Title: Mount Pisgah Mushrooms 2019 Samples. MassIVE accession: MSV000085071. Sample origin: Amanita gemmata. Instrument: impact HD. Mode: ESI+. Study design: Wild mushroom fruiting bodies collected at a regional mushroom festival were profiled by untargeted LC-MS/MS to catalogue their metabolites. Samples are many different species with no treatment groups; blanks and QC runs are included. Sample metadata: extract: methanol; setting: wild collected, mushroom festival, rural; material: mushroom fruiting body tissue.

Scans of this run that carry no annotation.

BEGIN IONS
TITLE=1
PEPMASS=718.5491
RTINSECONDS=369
109.073 15
120.939 19
184.053 29
245.214 16
258.231 29
262.238 56
263.223 32
268.248 30
280.250 58
281.251 24
282.268 12
294.266 22
335.246 16
419.286 17
502.461 24
520.472 53
521.470 19
538.479 88
539.487 32
575.499 30
576.507 15
599.504 68
600.506 37
621.484 100
622.489 40
623.491 15
715.526 93
716.531 50
END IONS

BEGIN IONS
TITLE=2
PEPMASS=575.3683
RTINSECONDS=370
95.019 5
171.019 5
179.062 2
181.077 7
186.035 2
225.069 4
227.086 18
228.086 11
245.114 3
253.104 3
273.110 29
274.113 5
291.256 13
292.259 3
349.265 3
400.278 2
428.275 4
446.284 3
467.360 3
483.354 4
485.369 6
486.374 3
511.350 6
512.354 2
529.361 100
530.364 37
531.367 6
575.369 14
END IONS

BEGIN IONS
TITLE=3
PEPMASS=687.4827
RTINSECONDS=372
133.060 1
317.201 1
319.211 1
335.209 7
336.211 2
375.245 1
391.238 5
392.243 1
393.289 1
547.361 2
548.362 1
549.492 1
570.313 2
571.321 1
573.379 1
587.397 1
588.395 1
684.450 1
685.466 10
687.482 100
END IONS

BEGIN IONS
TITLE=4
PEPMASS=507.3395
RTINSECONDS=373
84.013 9
97.994 24
109.073 2
115.084 10
116.008 3
117.038 4
160.111 8
225.033 100
226.037 9
263.224 2
379.285 3
465.292 3
505.368 2
END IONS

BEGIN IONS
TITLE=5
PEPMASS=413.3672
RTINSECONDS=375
84.013 87
85.018 5
95.056 4
98.031 81
99.015 99
100.019 7
102.027 14
116.044 27
117.027 24
121.073 4
134.055 19
171.095 3
182.170 5
191.087 5
209.114 3
280.286 19
281.291 5
282.303 28
283.305 5
284.283 20
298.299 100
299.302 20
300.302 4
380.351 4
395.355 5
396.340 3
411.264 5
413.365 15
END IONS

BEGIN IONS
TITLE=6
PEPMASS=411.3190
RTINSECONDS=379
69.036 2
145.078 5
147.057 4
149.073 2
158.050 4
161.073 2
173.075 100
174.078 15
175.090 23
176.094 3
187.090 4
189.072 2
189.106 3
191.087 96
192.090 12
201.108 2
213.109 7
215.126 7
227.125 2
231.121 2
241.143 3
267.159 2
393.307 16
394.311 5
411.318 8
END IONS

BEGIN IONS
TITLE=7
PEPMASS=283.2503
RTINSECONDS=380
67.020 17
69.036 54
79.022 51
81.038 85
83.018 17
83.053 95
85.034 15
85.071 16
93.040 87
95.056 100
97.035 54
97.070 50
105.041 15
107.058 76
108.060 15
109.072 68
111.087 24
121.074 93
122.078 19
123.090 18
125.070 25
135.092 98
139.086 30
149.109 58
153.105 17
163.126 30
177.144 20
186.160 13
END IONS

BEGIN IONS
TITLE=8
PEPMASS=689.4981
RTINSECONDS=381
84.013 1
95.055 1
107.059 1
122.070 1
184.070 1
194.081 1
333.192 1
335.208 3
337.263 2
351.203 1
353.222 4
364.276 2
377.292 2
409.250 2
432.328 1
549.483 2
550.491 1
558.318 1
572.469 1
573.470 1
589.514 1
590.490 1
595.464 1
670.495 1
686.378 1
686.470 15
687.477 13
689.497 100
END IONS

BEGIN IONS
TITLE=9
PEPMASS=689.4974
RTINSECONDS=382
84.012 1
95.058 1
128.045 2
158.060 2
168.045 1
184.055 1
185.077 1
194.079 1
210.032 2
245.208 2
262.239 1
335.205 4
351.208 2
353.222 4
364.274 4
409.249 5
432.323 2
547.477 1
549.485 4
558.317 2
575.510 2
576.508 1
686.401 1
686.470 15
687.370 2
687.481 36
687.601 1
689.497 100
END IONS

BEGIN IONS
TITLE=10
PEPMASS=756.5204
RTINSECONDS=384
81.038 4
95.056 9
109.073 5
121.074 6
123.090 6
135.091 4
137.108 4
149.109 5
161.111 5
175.127 6
184.053 97
185.056 7
261.207 7
263.224 11
317.235 5
337.264 12
575.502 16
576.506 9
597.488 100
598.490 44
599.501 65
600.506 23
601.514 5
613.481 5
671.528 8
672.532 4
753.529 10
754.546 8
END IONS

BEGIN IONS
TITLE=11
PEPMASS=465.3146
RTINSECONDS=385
69.035 5
86.068 7
107.061 7
109.074 16
120.054 6
127.087 17
162.039 9
172.038 16
173.039 5
177.065 5
181.061 5
182.038 7
197.064 5
209.064 6
381.175 5
397.261 6
405.289 6
407.200 5
436.319 5
448.316 7
449.336 8
450.347 7
462.317 9
463.298 40
465.314 100
END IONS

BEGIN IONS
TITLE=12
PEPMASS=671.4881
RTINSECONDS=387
163.127 1
263.223 1
301.202 1
319.212 5
320.216 1
335.247 1
375.244 5
376.242 2
575.503 2
576.505 1
669.466 1
671.487 100
END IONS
